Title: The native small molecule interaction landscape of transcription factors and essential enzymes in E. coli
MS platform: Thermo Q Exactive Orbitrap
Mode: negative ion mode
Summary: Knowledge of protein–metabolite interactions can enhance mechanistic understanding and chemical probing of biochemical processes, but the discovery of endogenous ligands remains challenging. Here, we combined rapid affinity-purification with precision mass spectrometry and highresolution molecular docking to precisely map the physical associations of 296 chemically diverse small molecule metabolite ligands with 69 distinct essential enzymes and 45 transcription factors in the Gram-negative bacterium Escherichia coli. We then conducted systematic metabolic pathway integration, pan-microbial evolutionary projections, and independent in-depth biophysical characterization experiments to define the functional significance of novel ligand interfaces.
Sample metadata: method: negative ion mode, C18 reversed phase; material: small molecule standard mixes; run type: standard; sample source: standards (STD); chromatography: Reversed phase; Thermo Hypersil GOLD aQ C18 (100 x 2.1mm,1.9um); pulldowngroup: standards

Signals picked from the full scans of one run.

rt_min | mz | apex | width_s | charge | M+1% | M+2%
7.32 | 259.054 | 1.1e5 | 140 | - | - | -
7.32 | 525.309 | 8.0e4 | 27 | - | - | -
7.32 | 538.891 | 5.4e4 | 9 | - | - | -
7.32 | 749.800 | 5.3e4 | 7 | - | - | -
7.32 | 266.151 | 5.3e4 | 15 | - | - | -
7.32 | 409.368 | 5.2e4 | 10 | - | - | -
7.34 | 457.276 | 9.6e4 | 33 | - | - | -
7.34 | 509.493 | 9.4e4 | 8 | - | - | -
7.34 | 538.827 | 5.1e4 | 8 | - | - | -
7.35 | 563.504 | 7.4e4 | 15 | - | - | -
7.35 | 186.972 | 6.7e4 | 44 | - | - | -
7.35 | 477.235 | 5.5e4 | 13 | - | - | -
7.35 | 343.176 | 5.2e4 | 7 | - | - | -
7.37 | 456.281 | 6.5e4 | 22 | - | - | -
7.38 | 553.287 | 6.7e4 | 9 | - | - | -
7.38 | 315.181 | 5.6e4 | 15 | - | - | -
7.38 | 607.531 | 5.1e4 | 9 | - | - | -
7.40 | 427.234 | 1.1e5 | 88 | - | - | -
7.40 | 555.871 | 5.0e4 | 6 | - | - | -
7.42 | 493.462 | 7.5e4 | 16 | - | - | -
7.42 | 362.940 | 6.3e4 | 15 | - | - | -
7.42 | 424.388 | 5.6e4 | 8 | - | - | -
7.42 | 601.864 | 5.6e4 | 14 | - | - | -
7.42 | 816.786 | 4.8e4 | 9 | - | - | -
7.43 | 539.325 | 6.9e4 | 28 | - | - | -
7.43 | 408.865 | 6.8e4 | 20 | - | - | -
7.43 | 227.165 | 6.4e4 | 18 | - | - | -
7.43 | 238.921 | 6.4e4 | 21 | - | - | -
7.43 | 765.777 | 6.3e4 | 22 | - | - | -
7.43 | 185.117 | 6.2e4 | 38 | - | - | -
7.43 | 375.166 | 5.8e4 | 10 | - | - | -
7.43 | 311.259 | 5.3e4 | 12 | - | - | -
7.45 | 339.919 | 5.7e4 | 14 | - | - | -
7.45 | 619.838 | 5.3e4 | 6 | - | - | -
7.47 | 287.113 | 6.3e4 | 29 | - | - | -
7.48 | 290.963 | 8.0e4 | 66 | - | - | -
7.48 | 232.914 | 6.4e4 | 27 | - | - | -
7.48 | 299.186 | 6.1e4 | 41 | - | - | -
7.48 | 279.163 | 5.6e4 | 33 | - | - | -
7.48 | 284.898 | 5.5e4 | 10 | - | - | -
7.48 | 685.599 | 5.3e4 | 8 | - | - | -
7.50 | 880.757 | 5.3e4 | 10 | - | - | -
7.51 | 523.509 | 7.7e4 | 14 | - | - | -
7.51 | 168.962 | 7.0e4 | 98 | - | - | -
7.51 | 539.271 | 6.2e4 | 20 | - | - | -
7.51 | 176.983 | 4.9e4 | 5 | - | - | -
7.55 | 523.276 | 6.7e4 | 55 | - | - | -
7.55 | 579.535 | 5.6e4 | 10 | - | - | -
7.56 | 509.457 | 7.2e4 | 14 | - | - | -
7.56 | 266.151 | 6.7e4 | 11 | - | - | -
7.56 | 672.791 | 5.6e4 | 12 | - | - | -
7.58 | 463.219 | 5.6e4 | 15 | - | - | -
7.60 | 680.808 | 5.6e4 | 15 | - | - | -
7.61 | 835.615 | 6.3e4 | 9 | - | - | -
7.63 | 420.922 | 1.2e5 | 168 | - | - | -
7.63 | 635.561 | 1.2e5 | 24 | - | - | -
7.63 | 329.314 | 9.5e4 | 73 | - | - | -
7.63 | 289.129 | 5.4e4 | 16 | - | - | -
7.64 | 459.223 | 5.1e4 | 13 | - | - | -
7.66 | 589.827 | 6.4e4 | 52 | - | - | -
7.68 | 333.192 | 5.8e4 | 33 | - | - | -
7.68 | 491.286 | 5.8e4 | 12 | - | - | -
7.68 | 240.919 | 5.1e4 | 8 | - | - | -
7.69 | 701.539 | 5.5e4 | 10 | - | - | -
7.71 | 411.347 | 1.0e5 | 57 | - | - | -
7.71 | 343.176 | 5.6e4 | 12 | - | - | -
7.71 | 297.134 | 5.3e4 | 11 | - | - | -
7.72 | 408.864 | 6.8e4 | 8 | - | - | -
7.72 | 778.810 | 6.8e4 | 23 | - | - | -
7.72 | 284.898 | 6.2e4 | 22 | - | - | -
7.72 | 460.901 | 6.1e4 | 17 | - | - | -
7.72 | 437.399 | 6.0e4 | 17 | - | - | -
7.74 | 326.314 | 7.6e4 | 17 | - | - | -
7.74 | 389.939 | 5.8e4 | 29 | - | - | -
7.74 | 551.540 | 5.7e4 | 8 | - | - | -
7.74 | 598.815 | 5.3e4 | 15 | - | - | -
7.74 | 201.076 | 5.1e4 | 8 | - | - | -
7.76 | 371.171 | 5.9e4 | 13 | - | - | -
7.77 | 623.561 | 8.9e4 | 16 | - | - | -
7.77 | 479.250 | 7.4e4 | 48 | - | - | -
7.77 | 298.247 | 6.3e4 | 29 | - | - | -
7.77 | 227.165 | 5.8e4 | 10 | - | - | -
7.77 | 296.944 | 5.5e4 | 19 | - | - | -
7.79 | 523.472 | 7.1e4 | 22 | - | - | -
7.79 | 573.848 | 6.8e4 | 47 | - | - | -
7.79 | 227.092 | 5.5e4 | 14 | - | - | -
7.81 | 640.834 | 9.5e4 | 68 | - | - | -
7.81 | 522.871 | 6.1e4 | 8 | - | - | -
7.81 | 210.958 | 5.6e4 | 5 | - | - | -
7.81 | 831.543 | 5.3e4 | 15 | - | - | -
7.82 | 301.071 | 7.1e4 | 98 | - | - | -
7.82 | 521.856 | 6.8e4 | 37 | - | - | -
7.82 | 453.394 | 6.0e4 | 15 | - | - | -
7.82 | 317.124 | 5.6e4 | 11 | - | - | -
7.82 | 375.166 | 5.6e4 | 7 | - | - | -
7.82 | 551.307 | 5.4e4 | 13 | - | - | -
7.82 | 313.238 | 5.3e4 | 10 | - | - | -
7.84 | 325.940 | 1.0e5 | 259 | - | - | -
7.84 | 311.222 | 6.3e4 | 49 | - | - | -
7.85 | 326.936 | 1.1e5 | 256 | - | - | -
7.85 | 476.879 | 8.3e4 | 90 | - | - | -
7.85 | 832.763 | 8.1e4 | 63 | - | - | -
7.85 | 539.270 | 7.9e4 | 16 | - | - | -
7.85 | 523.329 | 7.6e4 | 7 | - | - | -
7.85 | 792.789 | 7.1e4 | 16 | - | - | -
7.85 | 622.857 | 6.6e4 | 9 | - | - | -
7.85 | 328.965 | 6.4e4 | 7 | - | - | -
7.87 | 176.983 | 6.5e4 | 20 | - | - | -
7.87 | 265.928 | 6.2e4 | 35 | - | - | -
7.87 | 453.866 | 5.0e4 | 5 | - | - | -
7.89 | 309.962 | 8.7e4 | 107 | - | - | -
7.89 | 864.776 | 7.3e4 | 8 | - | - | -
7.89 | 341.233 | 6.5e4 | 14 | - | - | -
7.89 | 216.987 | 5.1e4 | 5 | - | - | -
7.90 | 704.298 | 1.1e5 | 6 | - | - | -
7.93 | 619.566 | 9.0e4 | 21 | - | - | -
7.93 | 492.857 | 8.0e4 | 97 | - | - | -
7.93 | 241.144 | 6.7e4 | 25 | - | - | -
7.93 | 271.227 | 6.6e4 | 53 | - | - | -
7.93 | 355.176 | 5.7e4 | 12 | - | - | -
7.95 | 779.595 | 6.6e4 | 10 | - | - | -
7.95 | 457.926 | 6.1e4 | 13 | - | - | -
7.97 | 829.543 | 7.6e4 | 80 | - | - | -
7.97 | 421.281 | 6.5e4 | 5 | - | - | -
7.97 | 651.796 | 5.6e4 | 8 | - | - | -
7.98 | 521.260 | 7.3e4 | 51 | - | - | -
7.98 | 522.852 | 6.5e4 | 15 | - | - | -
8.00 | 864.776 | 7.6e4 | 9 | - | - | -
8.01 | 677.608 | 8.8e4 | 18 | - | - | -
8.01 | 590.826 | 7.7e4 | 76 | - | - | -
8.01 | 512.883 | 6.3e4 | 23 | - | - | -
8.01 | 680.806 | 5.6e4 | 6 | - | - | -
8.01 | 687.578 | 5.4e4 | 7 | - | - | -
8.03 | 710.818 | 5.1e4 | 10 | - | - | -
8.05 | 232.914 | 6.4e4 | 28 | - | - | -
8.06 | 371.171 | 6.6e4 | 10 | - | - | -
8.06 | 880.756 | 6.1e4 | 13 | - | - | -
8.06 | 229.107 | 5.8e4 | 27 | - | - | -
8.08 | 804.805 | 7.5e4 | 25 | - | - | -
8.08 | 808.768 | 6.0e4 | 10 | - | - | -
8.08 | 227.092 | 5.3e4 | 10 | - | - | -
8.10 | 672.791 | 7.5e4 | 39 | - | - | -
8.10 | 490.895 | 7.2e4 | 48 | - | - | -
8.10 | 289.129 | 6.4e4 | 14 | - | - | -
8.10 | 493.266 | 6.0e4 | 13 | - | - | -
8.13 | 421.910 | 1.0e5 | 240 | - | - | -
8.13 | 694.787 | 6.1e4 | 7 | - | - | -
8.14 | 227.165 | 6.7e4 | 36 | - | - | -
8.14 | 341.233 | 6.3e4 | 14 | - | - | -
8.14 | 355.176 | 6.0e4 | 4 | - | - | -
8.16 | 341.160 | 5.3e4 | 6 | - | - | -
8.18 | 439.379 | 9.5e4 | 73 | - | - | -
8.18 | 800.806 | 6.4e4 | 6 | - | - | -
8.19 | 310.959 | 1.2e5 | 149 | - | - | -
8.19 | 248.960 | 9.5e4 | 74 | - | - | -
8.19 | 424.424 | 9.4e4 | 30 | - | - | -
8.19 | 574.846 | 7.8e4 | 61 | - | - | -
8.19 | 409.162 | 6.5e4 | 6 | - | - | -
8.19 | 654.869 | 6.3e4 | 6 | - | - | -
8.19 | 792.555 | 6.0e4 | 14 | - | - | -
8.22 | 453.394 | 5.8e4 | 11 | - | - | -
8.24 | 316.911 | 7.6e4 | 29 | - | - | -
8.24 | 296.944 | 5.7e4 | 11 | - | - | -
8.26 | 223.976 | 1.0e5 | 174 | - | - | -
8.26 | 447.260 | 4.9e4 | 5 | - | - | -
8.29 | 401.181 | 6.2e4 | 13 | - | - | -
8.29 | 831.542 | 5.5e4 | 11 | - | - | -
8.30 | 865.606 | 6.5e4 | 14 | - | - | -
8.32 | 864.776 | 6.9e4 | 21 | - | - | -
8.32 | 266.151 | 6.2e4 | 8 | - | - | -
8.34 | 299.186 | 7.3e4 | 45 | - | - | -
8.35 | 392.927 | 8.2e4 | 23 | - | - | -
8.35 | 216.987 | 6.8e4 | 22 | - | - | -
8.35 | 541.891 | 5.8e4 | 8 | - | - | -
8.35 | 319.097 | 5.4e4 | 8 | - | - | -
8.37 | 754.571 | 6.6e4 | 13 | - | - | -
8.37 | 808.767 | 6.3e4 | 12 | - | - | -
8.37 | 233.154 | 5.2e4 | 15 | - | - | -
8.39 | 271.227 | 6.5e4 | 6 | - | - | -
8.39 | 355.176 | 5.5e4 | 8 | - | - | -
8.40 | 306.085 | 1.0e5 | 150 | - | - | -
8.40 | 429.212 | 6.9e4 | 37 | - | - | -
8.42 | 422.907 | 1.1e5 | 205 | - | - | -
8.42 | 804.804 | 6.2e4 | 6 | - | - | -
8.43 | 841.576 | 1.2e5 | 86 | - | - | -
8.43 | 408.864 | 7.7e4 | 29 | - | - | -
8.43 | 201.076 | 5.9e4 | 4 | - | - | -
8.43 | 772.792 | 5.6e4 | 7 | - | - | -
8.47 | 521.260 | 6.6e4 | 18 | - | - | -
8.47 | 865.608 | 6.1e4 | 6 | - | - | -
8.48 | 553.287 | 7.5e4 | 98 | - | - | -
8.48 | 479.250 | 7.2e4 | 25 | - | - | -
8.48 | 323.186 | 6.0e4 | 15 | - | - | -
8.48 | 229.107 | 5.9e4 | 15 | - | - | -
8.48 | 459.223 | 5.6e4 | 9 | - | - | -
8.50 | 793.566 | 1.2e5 | 149 | - | - | -
8.50 | 375.202 | 8.7e4 | 164 | - | - | -
8.50 | 316.911 | 7.1e4 | 18 | - | - | -
8.50 | 257.102 | 7.1e4 | 83 | - | - | -
8.50 | 490.895 | 7.0e4 | 12 | - | - | -
